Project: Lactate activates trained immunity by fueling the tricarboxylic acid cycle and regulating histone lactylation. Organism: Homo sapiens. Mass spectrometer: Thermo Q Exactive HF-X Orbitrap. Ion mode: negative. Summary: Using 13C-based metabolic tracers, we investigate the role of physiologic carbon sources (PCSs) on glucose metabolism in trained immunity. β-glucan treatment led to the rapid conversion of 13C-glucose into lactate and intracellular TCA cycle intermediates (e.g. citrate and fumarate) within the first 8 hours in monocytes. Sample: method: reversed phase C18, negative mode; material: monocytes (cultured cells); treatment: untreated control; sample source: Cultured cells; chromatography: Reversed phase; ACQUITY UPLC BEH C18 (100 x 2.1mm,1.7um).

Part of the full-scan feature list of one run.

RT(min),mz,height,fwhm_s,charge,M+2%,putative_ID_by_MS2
11.48,638.5034,2.1e4,7,1,-,
11.49,590.4475,3.3e4,5,1,8,
11.49,557.4018,2.8e4,5,1,6,
11.49,603.4063,2.3e4,5,1,-,
11.51,593.3777,2.7e4,5,1,33,
11.51,569.3388,2.2e4,18,-,-,
11.52,570.4680,4.4e5,7,1,30,
11.52,597.4865,7.8e4,8,1,6,
11.53,645.5347,3.7e5,13,1,7,
11.53,469.2667,6.8e4,21,-,-,
11.53,494.3620,3.9e4,4,1,5,
11.53,584.5277,3.5e4,12,1,-,
11.53,423.2612,2.8e4,21,1,-,
11.53,524.2789,2.8e4,9,1,-,
11.53,505.3509,2.2e4,7,1,8,
11.53,574.4991,2.1e4,6,1,32,
11.55,462.2579,2.3e4,4,2,-,
11.56,460.3474,3.5e4,3,1,6,
11.58,631.3951,3.1e4,4,1,38,
11.59,595.4168,3.5e4,4,1,7,
11.59,641.4238,2.4e4,4,1,7,
11.61,619.3951,3.0e4,4,1,36,
11.61,590.4479,2.2e4,5,1,7,
11.62,583.4170,6.4e4,4,1,7,
11.62,629.4239,4.5e4,4,1,8,
11.72,421.3695,2.1e4,4,1,7,
11.75,393.3744,2.0e4,8,-,-,
11.80,405.2992,3.7e4,4,1,-,
11.80,462.2577,2.2e4,5,2,-,
11.86,560.4374,2.0e4,5,1,9,
11.90,602.4477,2.5e4,5,1,-,
11.91,436.2841,2.2e4,14,-,-,
11.95,604.4633,2.4e5,4,1,6,C33H66NO6S-
11.99,581.5282,7.9e4,12,1,8,
12.06,474.3629,2.4e4,4,1,3,
12.09,596.5277,3.4e4,11,1,-,
12.14,568.4966,7.3e4,8,1,-,
12.22,574.4529,2.6e4,5,1,7,
12.25,461.2499,4.2e4,5,2,-,
12.32,618.4807,3.6e4,6,1,6,
12.35,597.4326,1.2e5,5,1,7,
12.36,643.4394,7.5e4,5,1,6,
12.37,633.4107,2.8e4,6,1,37,
12.39,646.5376,8.0e4,17,1,5,
12.39,469.2667,3.9e4,17,-,-,
12.42,574.4530,3.0e4,5,1,6,
12.44,559.4753,2.4e4,11,-,-,
12.67,446.3774,1.5e5,7,1,-,
12.70,623.4497,2.9e4,5,1,10,
12.79,645.5348,1.9e5,12,-,-,
12.79,423.2612,2.1e4,12,1,-,
12.80,622.5450,8.3e4,5,1,10,
13.54,396.8661,2.0e4,45,-,-,
